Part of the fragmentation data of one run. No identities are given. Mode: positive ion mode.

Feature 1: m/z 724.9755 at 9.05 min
105.0468 : 12 | 562.0198 : 17 | 582.0095 : 14 | 602.0201 : 17 | 622.0384 : 18 | 643.9275 : 13 | 681.9561 : 29 | 683.9479 : 33 | 701.9548 : 100 | 703.7819 : 14 | 703.9600 : 70 | 704.9593 : 14 | 711.9549 : 25 | 724.9733 : 22

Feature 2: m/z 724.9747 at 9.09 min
149.0249 : 15 | 386.3841 : 14 | 535.9418 : 15 | 582.0056 : 15 | 602.0397 : 18 | 681.9518 : 28 | 683.9446 : 54 | 701.9554 : 100 | 702.9686 : 14 | 703.9548 : 58 | 704.9628 : 16 | 711.9554 : 16 | 713.9455 : 26 | 724.9689 : 14

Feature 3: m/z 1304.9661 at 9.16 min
220.1622 : 5 | 681.9396 : 12 | 683.9432 : 16 | 685.9453 : 10 | 701.2744 : 5 | 701.9586 : 100 | 702.9576 : 15 | 703.9585 : 33 | 704.9578 : 6 | 711.9558 : 14 | 713.9563 : 7 | 1008.4740 : 5 | 1018.7324 : 6 | 1304.9728 : 12

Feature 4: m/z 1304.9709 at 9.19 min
475.7188 : 5 | 622.0270 : 8 | 683.9427 : 11 | 685.9426 : 12 | 701.9608 : 100 | 702.0442 : 6 | 702.9624 : 9 | 703.9526 : 55 | 704.0880 : 12 | 704.9603 : 9 | 711.9533 : 17 | 713.9387 : 10 | 895.0635 : 6 | 1304.9769 : 11

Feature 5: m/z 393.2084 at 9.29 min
139.9981 : 6 | 160.9933 : 6 | 189.0043 : 6 | 195.9730 : 6 | 261.1364 : 7 | 288.1165 : 7 | 303.1118 : 6 | 309.0760 : 6 | 329.1770 : 13 | 330.1841 : 6 | 347.1912 : 8 | 368.0972 : 6 | 391.1853 : 7 | 393.2099 : 100

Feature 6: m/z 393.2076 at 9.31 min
144.9953 : 12 | 149.0200 : 17 | 217.8677 : 12 | 236.0793 : 13 | 243.8802 : 12 | 267.1038 : 12 | 307.1379 : 17 | 309.1496 : 22 | 311.0886 : 11 | 318.9915 : 14 | 325.1411 : 22 | 329.1748 : 16 | 355.9422 : 14 | 393.2086 : 100

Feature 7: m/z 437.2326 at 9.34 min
131.9862 : 7 | 170.0055 : 10 | 173.9557 : 10 | 182.0008 : 8 | 184.0149 : 8 | 188.0177 : 14 | 210.1073 : 8 | 240.9895 : 9 | 257.0666 : 9 | 259.1104 : 7 | 311.1671 : 8 | 318.8389 : 8 | 329.1698 : 9 | 437.2347 : 100

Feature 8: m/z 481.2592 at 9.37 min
97.9901 : 7 | 171.9689 : 7 | 227.0700 : 8 | 231.9483 : 8 | 262.8508 : 8 | 268.8439 : 7 | 314.2062 : 7 | 320.3349 : 9 | 337.2120 : 7 | 338.9627 : 7 | 369.2232 : 8 | 423.2610 : 10 | 440.0395 : 7 | 481.2608 : 100

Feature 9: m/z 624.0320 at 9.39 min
477.9875 : 5 | 540.0045 : 12 | 558.0138 : 4 | 622.0288 : 100

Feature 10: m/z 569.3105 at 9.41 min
159.1399 : 10 | 176.0938 : 10 | 285.9681 : 10 | 311.9694 : 10 | 318.1012 : 10 | 322.0771 : 10 | 343.9029 : 10 | 360.8909 : 11 | 418.0510 : 10 | 468.7257 : 10 | 471.7560 : 10 | 528.0702 : 16 | 567.1935 : 10 | 569.3125 : 100

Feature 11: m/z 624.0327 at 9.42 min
477.9879 : 5 | 540.0046 : 13 | 622.0288 : 100

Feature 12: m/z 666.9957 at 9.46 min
208.9594 : 7 | 305.0358 : 6 | 354.8594 : 7 | 403.3243 : 6 | 456.0018 : 6 | 477.9842 : 6 | 540.0068 : 10 | 541.0068 : 8 | 541.1085 : 6 | 621.2946 : 7 | 622.0273 : 100 | 622.1641 : 6 | 623.0277 : 21 | 624.0328 : 6

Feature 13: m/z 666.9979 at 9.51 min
181.0261 : 7 | 303.8427 : 8 | 341.2282 : 7 | 441.1328 : 7 | 460.9773 : 8 | 470.9144 : 8 | 513.3066 : 7 | 540.0057 : 18 | 542.3345 : 8 | 558.0081 : 10 | 620.4822 : 7 | 622.0240 : 100 | 623.0333 : 24 | 624.0200 : 10

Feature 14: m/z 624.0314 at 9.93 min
477.9866 : 5 | 540.0043 : 11 | 558.0142 : 5 | 622.0286 : 100

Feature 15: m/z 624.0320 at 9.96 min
477.9874 : 6 | 540.0054 : 13 | 558.0148 : 5 | 622.0290 : 100

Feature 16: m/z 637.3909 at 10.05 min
120.0839 : 9 | 148.1286 : 10 | 190.8509 : 7 | 208.0583 : 7 | 281.0551 : 9 | 281.1018 : 8 | 331.9477 : 8 | 337.1832 : 9 | 371.0057 : 8 | 382.8631 : 8 | 469.2077 : 100 | 470.2116 : 23 | 471.2066 : 21 | 637.3901 : 15

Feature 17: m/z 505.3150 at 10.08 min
95.0881 : 4 | 130.9126 : 4 | 132.9835 : 5 | 174.0006 : 4 | 260.9763 : 5 | 287.1442 : 6 | 288.1474 : 5 | 336.1205 : 5 | 337.1276 : 100 | 338.1308 : 16 | 339.1265 : 14 | 347.2103 : 5 | 363.7759 : 4 | 381.8940 : 4

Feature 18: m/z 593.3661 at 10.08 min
133.9158 : 11 | 135.0892 : 12 | 202.1656 : 12 | 283.1084 : 15 | 334.8622 : 11 | 347.1844 : 11 | 349.1799 : 17 | 364.3472 : 13 | 395.0523 : 12 | 407.3707 : 11 | 424.1700 : 16 | 425.1804 : 100 | 426.1845 : 39 | 537.6606 : 13

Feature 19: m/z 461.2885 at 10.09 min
100.8581 : 10 | 113.0985 : 7 | 157.0507 : 7 | 168.8993 : 9 | 185.1089 : 10 | 217.1030 : 7 | 228.9987 : 7 | 229.0846 : 7 | 243.0587 : 7 | 256.0259 : 8 | 293.0267 : 8 | 293.1024 : 100 | 294.1046 : 17 | 295.1018 : 12

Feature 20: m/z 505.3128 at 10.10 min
192.9464 : 15 | 221.1517 : 14 | 229.1568 : 18 | 292.0645 : 12 | 303.1683 : 16 | 314.2278 : 15 | 337.1282 : 100 | 338.1323 : 29 | 339.1259 : 15 | 371.4232 : 12 | 390.9776 : 12 | 425.1161 : 13 | 439.0274 : 14 | 440.7367 : 13

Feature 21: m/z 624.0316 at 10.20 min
477.9882 : 5 | 540.0047 : 11 | 622.0286 : 100

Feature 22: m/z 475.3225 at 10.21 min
99.9916 : 11 | 162.9898 : 12 | 174.9036 : 12 | 182.1942 : 14 | 213.0190 : 12 | 215.0430 : 11 | 231.0866 : 11 | 254.9233 : 13 | 263.7870 : 12 | 317.2122 : 11 | 337.0080 : 11 | 375.1175 : 13 | 472.2745 : 15 | 475.3227 : 100

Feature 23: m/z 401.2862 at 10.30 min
115.9608 : 16 | 117.9604 : 16 | 126.9663 : 6 | 131.9751 : 8 | 283.2614 : 26 | 284.2703 : 6 | 309.9506 : 9 | 317.9478 : 6 | 337.9894 : 7 | 353.9548 : 11 | 354.9389 : 6 | 393.9675 : 9 | 396.9573 : 6 | 401.2845 : 100

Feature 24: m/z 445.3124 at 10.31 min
149.0233 : 63 | 150.0275 : 5 | 180.9941 : 4 | 199.1611 : 4 | 210.9757 : 6 | 232.1302 : 6 | 239.1388 : 5 | 279.2219 : 5 | 287.2605 : 5 | 292.1018 : 4 | 317.1980 : 6 | 338.3392 : 6 | 429.3601 : 4 | 445.3126 : 100

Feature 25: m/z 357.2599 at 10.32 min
115.9659 : 12 | 125.9835 : 7 | 142.9893 : 7 | 166.9801 : 7 | 169.0310 : 7 | 215.8891 : 7 | 229.9759 : 10 | 233.0791 : 7 | 235.9435 : 7 | 238.9636 : 7 | 239.0927 : 7 | 246.9415 : 8 | 340.7439 : 7 | 357.2607 : 100

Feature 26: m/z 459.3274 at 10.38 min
107.0868 : 3 | 133.0865 : 3 | 161.0413 : 2 | 181.1010 : 2 | 185.1153 : 4 | 187.9238 : 2 | 190.8810 : 2 | 209.0858 : 2 | 218.8813 : 2 | 235.0618 : 2 | 293.1063 : 5 | 354.1857 : 2 | 355.1965 : 2 | 459.3273 : 100

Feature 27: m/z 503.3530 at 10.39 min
182.0546 : 8 | 217.0764 : 7 | 281.1536 : 8 | 303.1917 : 8 | 304.8448 : 7 | 305.0080 : 7 | 308.8281 : 7 | 313.0482 : 8 | 317.1093 : 7 | 318.8994 : 7 | 337.1266 : 11 | 356.9181 : 8 | 403.0010 : 7 | 503.3536 : 100

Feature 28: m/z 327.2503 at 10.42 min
95.0589 : 9 | 115.9637 : 12 | 151.0923 : 10 | 173.9585 : 9 | 174.9824 : 10 | 215.8900 : 12 | 218.8813 : 10 | 220.8704 : 10 | 225.0200 : 10 | 228.8943 : 12 | 243.8802 : 16 | 245.8743 : 10 | 263.8967 : 15 | 327.2490 : 100

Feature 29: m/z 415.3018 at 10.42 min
114.0890 : 7 | 115.9936 : 6 | 116.0536 : 6 | 147.1166 : 6 | 150.0459 : 6 | 178.9408 : 6 | 228.9250 : 7 | 249.0759 : 11 | 319.2509 : 6 | 374.0248 : 6 | 413.2376 : 7 | 413.2812 : 8 | 413.3158 : 7 | 415.3016 : 100

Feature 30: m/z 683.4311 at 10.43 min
149.1513 : 12 | 199.1105 : 12 | 205.9818 : 13 | 215.1274 : 14 | 248.1517 : 15 | 255.0153 : 13 | 265.1813 : 12 | 373.1987 : 12 | 387.8589 : 14 | 412.9095 : 13 | 435.1043 : 13 | 452.1939 : 13 | 531.7538 : 13 | 683.4301 : 100

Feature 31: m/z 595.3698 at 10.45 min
283.2218 : 15 | 293.2042 : 12 | 321.2277 : 14 | 349.1771 : 12 | 361.1603 : 13 | 418.3688 : 11 | 425.1757 : 30 | 433.8825 : 11 | 504.4196 : 13 | 509.2539 : 13 | 573.6780 : 11 | 592.4023 : 11 | 593.3983 : 13 | 595.3673 : 100

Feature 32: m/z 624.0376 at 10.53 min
477.9919 : 5 | 540.0106 : 14 | 558.0200 : 5 | 622.0354 : 100

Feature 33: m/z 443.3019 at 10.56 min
129.0713 : 6 | 149.0245 : 12 | 156.1393 : 5 | 181.0048 : 6 | 184.9917 : 6 | 185.0566 : 6 | 204.9838 : 6 | 244.0537 : 6 | 248.9189 : 7 | 262.0685 : 6 | 277.1107 : 22 | 292.0810 : 6 | 441.3268 : 7 | 443.3024 : 100

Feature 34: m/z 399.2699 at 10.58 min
115.9630 : 30 | 116.9709 : 10 | 117.9582 : 22 | 161.1397 : 7 | 172.1327 : 10 | 179.0019 : 7 | 193.1229 : 8 | 215.0574 : 9 | 253.9149 : 7 | 287.9446 : 7 | 313.9527 : 8 | 333.1672 : 8 | 351.9641 : 7 | 399.2696 : 100

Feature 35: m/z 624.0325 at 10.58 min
477.9864 : 5 | 540.0038 : 13 | 622.0284 : 100

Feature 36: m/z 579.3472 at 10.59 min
114.0536 : 13 | 126.9671 : 14 | 184.1094 : 14 | 249.0448 : 13 | 281.2482 : 15 | 282.2792 : 14 | 307.1745 : 14 | 409.1920 : 16 | 446.9339 : 13 | 461.1309 : 14 | 481.8210 : 17 | 577.3745 : 26 | 577.4586 : 15 | 579.3488 : 100

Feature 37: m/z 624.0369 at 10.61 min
477.9918 : 6 | 540.0091 : 12 | 622.0334 : 100

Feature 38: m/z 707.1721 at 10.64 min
223.0662 : 10 | 281.0547 : 12 | 283.0504 : 21 | 301.0553 : 14 | 336.1857 : 12 | 343.0121 : 9 | 354.1928 : 11 | 355.0758 : 17 | 356.0682 : 16 | 357.0712 : 16 | 359.0310 : 11 | 359.0835 : 11 | 360.0330 : 14 | 707.1702 : 100

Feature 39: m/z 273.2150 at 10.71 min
95.0821 : 18 | 105.0678 : 16 | 111.0779 : 14 | 133.0985 : 16 | 145.0981 : 28 | 146.0970 : 15 | 158.1004 : 15 | 161.0886 : 21 | 173.1258 : 14 | 175.1051 : 15 | 187.1416 : 14 | 215.1350 : 15 | 258.1914 : 14 | 273.2150 : 100

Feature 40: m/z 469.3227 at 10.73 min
48.0637 : 8 | 129.9964 : 7 | 172.0083 : 11 | 189.0143 : 36 | 197.1335 : 9 | 216.0537 : 7 | 289.9357 : 8 | 329.1692 : 43 | 329.2376 : 7 | 330.1742 : 11 | 367.6940 : 7 | 466.5295 : 10 | 467.5304 : 9 | 469.3212 : 100

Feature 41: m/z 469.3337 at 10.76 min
64.9085 : 4 | 94.9980 : 4 | 161.0912 : 4 | 165.1378 : 4 | 171.0045 : 14 | 189.0178 : 25 | 190.0210 : 4 | 203.0252 : 4 | 312.3245 : 5 | 329.1753 : 61 | 330.1772 : 12 | 341.1825 : 5 | 467.5418 : 6 | 469.3329 : 100

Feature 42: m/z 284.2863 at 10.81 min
115.9633 : 18 | 134.0946 : 37 | 202.8671 : 13 | 210.8790 : 27 | 212.8758 : 14 | 214.9851 : 13 | 215.8812 : 26 | 217.8757 : 13 | 230.8584 : 15 | 235.8875 : 12 | 268.9712 : 21 | 270.9529 : 13 | 282.2131 : 35 | 284.2858 : 100

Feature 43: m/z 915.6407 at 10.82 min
123.0020 : 8 | 128.0661 : 9 | 184.8772 : 7 | 239.1729 : 8 | 284.8079 : 10 | 329.1607 : 21 | 401.1421 : 10 | 469.3168 : 100 | 470.3157 : 33 | 471.3196 : 19 | 472.0660 : 7 | 492.2717 : 8 | 575.3599 : 10 | 835.9766 : 7

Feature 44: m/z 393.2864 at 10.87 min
116.9718 : 47 | 149.0196 : 54 | 153.0150 : 72 | 167.0050 : 62 | 170.9892 : 74 | 174.9823 : 89 | 184.9788 : 91 | 229.1538 : 74 | 233.0549 : 48 | 323.2554 : 57 | 349.2271 : 62 | 391.1851 : 91 | 391.2316 : 100 | 393.2858 : 88

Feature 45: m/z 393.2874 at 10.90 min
97.1062 : 53 | 134.0920 : 63 | 149.0188 : 59 | 154.9958 : 55 | 173.0028 : 99 | 174.9883 : 76 | 187.8646 : 55 | 188.9994 : 90 | 198.9989 : 64 | 225.8828 : 53 | 322.2465 : 61 | 331.1736 : 100 | 391.1803 : 69 | 391.2347 : 70

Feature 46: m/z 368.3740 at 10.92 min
97.0952 : 6 | 116.1028 : 6 | 143.9650 : 5 | 148.9733 : 5 | 158.1451 : 9 | 170.9846 : 5 | 186.1808 : 6 | 192.0428 : 5 | 203.8741 : 5 | 227.2055 : 5 | 236.0537 : 5 | 262.7998 : 6 | 366.3528 : 6 | 368.3738 : 100

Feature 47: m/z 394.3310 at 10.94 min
115.9612 : 5 | 134.0904 : 20 | 136.0432 : 4 | 149.0209 : 5 | 158.9841 : 6 | 173.0031 : 4 | 191.1596 : 4 | 213.0312 : 5 | 313.1605 : 5 | 322.2410 : 5 | 323.2440 : 5 | 361.0059 : 4 | 374.2914 : 4 | 394.3291 : 100

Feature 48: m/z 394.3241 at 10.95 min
115.9552 : 3 | 130.1523 : 5 | 134.0876 : 23 | 170.9873 : 3 | 173.0011 : 4 | 177.0906 : 3 | 184.9753 : 3 | 188.9936 : 6 | 198.9897 : 3 | 238.1094 : 4 | 322.2322 : 5 | 323.2350 : 9 | 340.3336 : 4 | 394.3240 : 100

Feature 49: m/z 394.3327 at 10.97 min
133.9708 : 1 | 134.0910 : 13 | 135.0952 : 4 | 165.1608 : 2 | 174.9838 : 2 | 184.9771 : 2 | 195.0575 : 2 | 251.1581 : 2 | 317.2718 : 2 | 322.2408 : 7 | 323.2503 : 4 | 349.2244 : 2 | 392.2601 : 2 | 394.3316 : 100

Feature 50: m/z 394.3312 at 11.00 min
116.9677 : 2 | 134.0917 : 15 | 134.1187 : 1 | 135.0944 : 2 | 145.0070 : 1 | 174.9820 : 1 | 199.0193 : 1 | 257.0481 : 1 | 322.2405 : 4 | 322.2801 : 1 | 323.2478 : 2 | 324.2479 : 1 | 392.2310 : 1 | 394.3316 : 100

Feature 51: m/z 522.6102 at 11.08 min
170.9977 : 5 | 184.8922 : 3 | 249.8650 : 3 | 251.0719 : 3 | 267.8974 : 3 | 269.1141 : 3 | 287.1910 : 3 | 298.3549 : 5 | 358.0444 : 3 | 390.2733 : 3 | 439.1352 : 3 | 452.4306 : 3 | 514.4567 : 3 | 522.6102 : 100

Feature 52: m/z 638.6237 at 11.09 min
255.2333 : 6 | 283.2712 : 100 | 284.2733 : 25 | 285.2756 : 7 | 309.2839 : 7 | 310.2917 : 11 | 311.3021 : 96 | 311.3606 : 6 | 312.3058 : 19 | 468.2528 : 6 | 529.9825 : 7 | 575.4243 : 6 | 636.6087 : 8 | 638.6209 : 52

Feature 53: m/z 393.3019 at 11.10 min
131.0020 : 20 | 134.0973 : 25 | 149.0264 : 15 | 152.9964 : 18 | 158.9961 : 31 | 170.9951 : 35 | 173.0136 : 24 | 174.9917 : 33 | 185.0099 : 26 | 189.0085 : 22 | 199.0055 : 14 | 213.0499 : 15 | 322.2602 : 20 | 393.3025 : 100

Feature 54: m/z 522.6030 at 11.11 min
121.1027 : 4 | 149.1329 : 2 | 185.0257 : 3 | 219.7439 : 2 | 250.9498 : 2 | 280.8490 : 3 | 283.2726 : 2 | 298.3531 : 8 | 366.8871 : 2 | 381.0283 : 3 | 422.7684 : 3 | 439.1353 : 3 | 507.4204 : 3 | 522.6025 : 100

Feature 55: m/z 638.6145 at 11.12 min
147.0801 : 4 | 214.0658 : 4 | 255.2360 : 4 | 283.2672 : 92 | 284.2668 : 21 | 309.2854 : 6 | 311.2979 : 100 | 312.2986 : 19 | 369.0567 : 6 | 469.2126 : 5 | 604.4085 : 6 | 638.6161 : 29

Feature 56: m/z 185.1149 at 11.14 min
98.9609 : 42 | 99.9686 : 16 | 100.9285 : 21 | 100.9585 : 18 | 116.9716 : 57 | 117.9791 : 13 | 118.9682 : 27 | 119.9740 : 28 | 120.9676 : 10 | 126.9673 : 100 | 128.9614 : 43 | 130.9388 : 9 | 131.0581 : 10 | 158.0011 : 10

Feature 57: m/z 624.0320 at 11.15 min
393.9686 : 5 | 475.9931 : 4 | 477.9882 : 6 | 540.0056 : 15 | 558.0150 : 5 | 622.0284 : 100

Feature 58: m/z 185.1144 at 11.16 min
97.9683 : 20 | 98.9634 : 40 | 99.9692 : 21 | 100.9560 : 14 | 113.9624 : 14 | 116.9721 : 100 | 117.9801 : 20 | 118.9415 : 13 | 118.9689 : 34 | 119.9765 : 16 | 126.9675 : 44 | 128.9615 : 29 | 141.9597 : 10 | 144.9595 : 16

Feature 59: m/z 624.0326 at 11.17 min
393.9706 : 4 | 477.9881 : 5 | 540.0041 : 13 | 622.0288 : 100

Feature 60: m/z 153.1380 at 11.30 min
92.9007 : 13 | 94.9001 : 5 | 96.0889 : 5 | 100.0016 : 5 | 111.0895 : 8 | 114.9556 : 8 | 118.9430 : 6 | 118.9582 : 7 | 136.9251 : 7 | 138.1210 : 9 | 139.0007 : 8 | 139.9679 : 10 | 153.1404 : 100

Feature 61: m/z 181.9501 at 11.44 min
96.9735 : 12 | 97.9686 : 100 | 98.9393 : 13 | 98.9715 : 21 | 99.9344 : 15 | 100.9330 : 34 | 113.9644 : 65 | 118.9441 : 20 | 119.9466 : 21 | 126.9678 : 15 | 127.9513 : 12 | 128.9368 : 18 | 136.9521 : 13 | 140.9644 : 19

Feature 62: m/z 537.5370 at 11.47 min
94.0750 : 14 | 103.9983 : 10 | 137.0670 : 12 | 191.8848 : 10 | 237.8342 : 10 | 238.0243 : 11 | 281.2951 : 12 | 282.2792 : 100 | 283.2794 : 29 | 283.9349 : 11 | 299.3083 : 18 | 408.7878 : 11 | 475.1021 : 25 | 493.1205 : 11

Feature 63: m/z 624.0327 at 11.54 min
477.9885 : 5 | 540.0052 : 13 | 558.0157 : 4 | 622.0288 : 100

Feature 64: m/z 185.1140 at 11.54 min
97.9689 : 100 | 98.9612 : 57 | 100.9319 : 35 | 113.9641 : 21 | 116.9708 : 78 | 118.9419 : 54 | 118.9653 : 32 | 126.9664 : 30 | 128.9389 : 15 | 128.9592 : 15 | 135.9490 : 12 | 136.9588 : 12 | 141.9566 : 15 | 142.9680 : 11

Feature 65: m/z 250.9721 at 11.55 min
115.9602 : 100 | 116.9604 : 15 | 117.9585 : 22 | 133.9702 : 19 | 140.9879 : 12 | 154.9650 : 12 | 164.9493 : 12 | 179.8992 : 12 | 180.9325 : 13 | 189.8861 : 19 | 200.8675 : 12 | 208.9392 : 13 | 209.9172 : 13 | 242.8879 : 14

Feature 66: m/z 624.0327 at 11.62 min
477.9879 : 4 | 540.0042 : 10 | 622.0291 : 100

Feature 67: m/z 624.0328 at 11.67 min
477.9879 : 5 | 540.0050 : 14 | 622.0287 : 100

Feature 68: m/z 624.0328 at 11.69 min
477.9875 : 6 | 540.0046 : 12 | 558.0152 : 5 | 622.0286 : 100

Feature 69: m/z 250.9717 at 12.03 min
97.9448 : 10 | 113.9626 : 13 | 115.9601 : 100 | 117.9590 : 17 | 131.9857 : 10 | 133.9710 : 27 | 134.9679 : 9 | 148.9569 : 11 | 152.9499 : 11 | 156.9408 : 10 | 185.9285 : 16 | 195.9118 : 10 | 204.9262 : 11 | 229.0812 : 9

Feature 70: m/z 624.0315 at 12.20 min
477.9879 : 5 | 540.0046 : 11 | 558.0142 : 4 | 622.0287 : 100

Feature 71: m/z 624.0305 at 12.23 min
477.9882 : 5 | 540.0043 : 12 | 622.0288 : 100

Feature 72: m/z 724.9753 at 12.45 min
159.0145 : 16 | 192.9405 : 15 | 269.9987 : 16 | 467.3277 : 16 | 562.2049 : 18 | 580.2239 : 15 | 602.0137 : 26 | 622.0153 : 32 | 637.9495 : 17 | 685.9479 : 21 | 701.9551 : 100 | 702.9743 : 17 | 703.9554 : 31 | 711.9522 : 26

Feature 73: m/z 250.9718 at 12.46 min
113.9632 : 20 | 115.9592 : 100 | 116.9288 : 13 | 117.9581 : 14 | 132.9772 : 11 | 133.9697 : 50 | 168.9817 : 11 | 169.9132 : 11 | 184.9571 : 11 | 186.9140 : 11 | 188.9742 : 11 | 192.9774 : 11 | 203.9014 : 11 | 223.8554 : 11

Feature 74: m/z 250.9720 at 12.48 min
60.9688 : 10 | 99.9862 : 13 | 113.9626 : 9 | 114.9607 : 12 | 115.9586 : 100 | 116.9624 : 12 | 131.9492 : 8 | 133.9694 : 45 | 140.0524 : 8 | 143.0036 : 8 | 188.9687 : 11 | 195.9034 : 10 | 208.9431 : 8 | 210.9928 : 8

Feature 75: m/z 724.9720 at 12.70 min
214.9173 : 10 | 406.9727 : 10 | 582.0132 : 21 | 592.8652 : 10 | 602.0139 : 15 | 634.3728 : 12 | 638.5903 : 11 | 683.9545 : 25 | 701.9547 : 100 | 702.9517 : 24 | 703.9557 : 30 | 711.9545 : 24 | 713.9537 : 15 | 714.9503 : 10

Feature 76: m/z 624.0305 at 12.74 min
477.9875 : 5 | 540.0045 : 12 | 622.0286 : 100

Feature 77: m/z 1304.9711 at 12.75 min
367.3841 : 4 | 622.0308 : 12 | 623.0259 : 5 | 631.8469 : 4 | 683.9548 : 16 | 684.9409 : 7 | 685.9373 : 8 | 701.9575 : 100 | 702.9670 : 18 | 703.9561 : 42 | 711.9602 : 10 | 713.9470 : 6 | 976.7604 : 5 | 1304.9694 : 14

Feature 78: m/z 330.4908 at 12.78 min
145.9652 : 19 | 162.8779 : 21 | 172.8619 : 50 | 190.8709 : 100 | 201.8603 : 32 | 208.8814 : 79 | 215.8926 : 16 | 218.8665 : 25 | 219.8720 : 27 | 226.8930 : 79 | 245.8614 : 19 | 246.8580 : 43 | 264.8726 : 25 | 282.8806 : 16

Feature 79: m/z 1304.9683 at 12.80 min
436.1326 : 4 | 622.0269 : 7 | 683.9474 : 12 | 685.9517 : 8 | 701.9597 : 100 | 702.0632 : 4 | 702.9614 : 13 | 703.9573 : 31 | 704.9615 : 5 | 711.9536 : 14 | 712.9415 : 5 | 713.9431 : 9 | 1039.8274 : 4 | 1304.9824 : 14

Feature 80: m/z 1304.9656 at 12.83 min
622.0215 : 4 | 681.9604 : 4 | 683.9449 : 18 | 684.9421 : 5 | 685.9459 : 7 | 701.9583 : 100 | 702.9623 : 18 | 703.9599 : 25 | 711.9535 : 11 | 712.9652 : 4 | 713.9583 : 6 | 1304.9633 : 11

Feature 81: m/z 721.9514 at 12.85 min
375.8102 : 11 | 429.7716 : 14 | 523.8348 : 12 | 526.6547 : 11 | 538.0054 : 12 | 562.9310 : 12 | 567.6808 : 11 | 643.9890 : 16 | 681.9528 : 12 | 691.9150 : 11 | 701.9615 : 100 | 702.9672 : 12 | 705.9745 : 13 | 711.9444 : 19

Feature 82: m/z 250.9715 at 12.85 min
113.9665 : 12 | 114.9469 : 9 | 114.9666 : 9 | 115.9585 : 100 | 116.9611 : 9 | 119.0534 : 9 | 131.9697 : 9 | 133.9695 : 31 | 138.8834 : 10 | 148.9181 : 14 | 162.0341 : 10 | 183.9340 : 10 | 185.9251 : 13 | 199.0458 : 9

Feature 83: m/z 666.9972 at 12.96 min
540.0062 : 11 | 622.0269 : 100 | 623.0310 : 16 | 624.0298 : 7

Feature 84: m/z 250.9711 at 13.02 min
82.9441 : 12 | 96.9343 : 10 | 113.9630 : 11 | 115.8672 : 10 | 115.9595 : 100 | 116.9642 : 12 | 133.9722 : 24 | 136.9551 : 12 | 148.9108 : 10 | 149.0224 : 10 | 150.9944 : 11 | 167.9136 : 10 | 168.9274 : 10 | 225.0585 : 10

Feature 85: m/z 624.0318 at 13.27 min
477.9876 : 5 | 540.0045 : 12 | 622.0286 : 100

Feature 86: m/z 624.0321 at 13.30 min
477.9881 : 4 | 540.0046 : 12 | 622.0287 : 100

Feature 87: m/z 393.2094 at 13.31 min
143.9989 : 11 | 159.9509 : 11 | 207.8732 : 12 | 234.8850 : 10 | 286.9874 : 11 | 297.9916 : 12 | 307.1310 : 21 | 309.1495 : 14 | 311.1656 : 32 | 325.1560 : 10 | 327.1636 : 24 | 329.1770 : 16 | 347.1833 : 22 | 393.2093 : 100

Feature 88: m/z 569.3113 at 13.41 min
152.0540 : 11 | 155.0664 : 12 | 196.9789 : 9 | 240.0801 : 11 | 285.9344 : 10 | 319.9864 : 11 | 337.4201 : 13 | 369.8002 : 9 | 372.8568 : 10 | 375.2305 : 10 | 378.4276 : 12 | 378.9730 : 12 | 407.9200 : 10 | 569.3131 : 100

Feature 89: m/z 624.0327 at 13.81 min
477.9880 : 6 | 540.0046 : 13 | 558.0151 : 4 | 622.0290 : 100

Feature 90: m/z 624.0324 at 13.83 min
477.9877 : 5 | 540.0048 : 12 | 558.0147 : 5 | 622.0287 : 100

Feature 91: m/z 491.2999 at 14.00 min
133.1003 : 11 | 187.0093 : 11 | 194.9476 : 11 | 210.9496 : 14 | 243.0832 : 14 | 336.1173 : 18 | 337.1298 : 100 | 338.1286 : 17 | 339.1344 : 20 | 347.2099 : 11 | 353.2324 : 12 | 376.1959 : 11 | 415.7051 : 12 | 489.3008 : 41

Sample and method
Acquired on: maXis
Run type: blank
Method: aqueous extract, maXis
Dataset: Human dataset
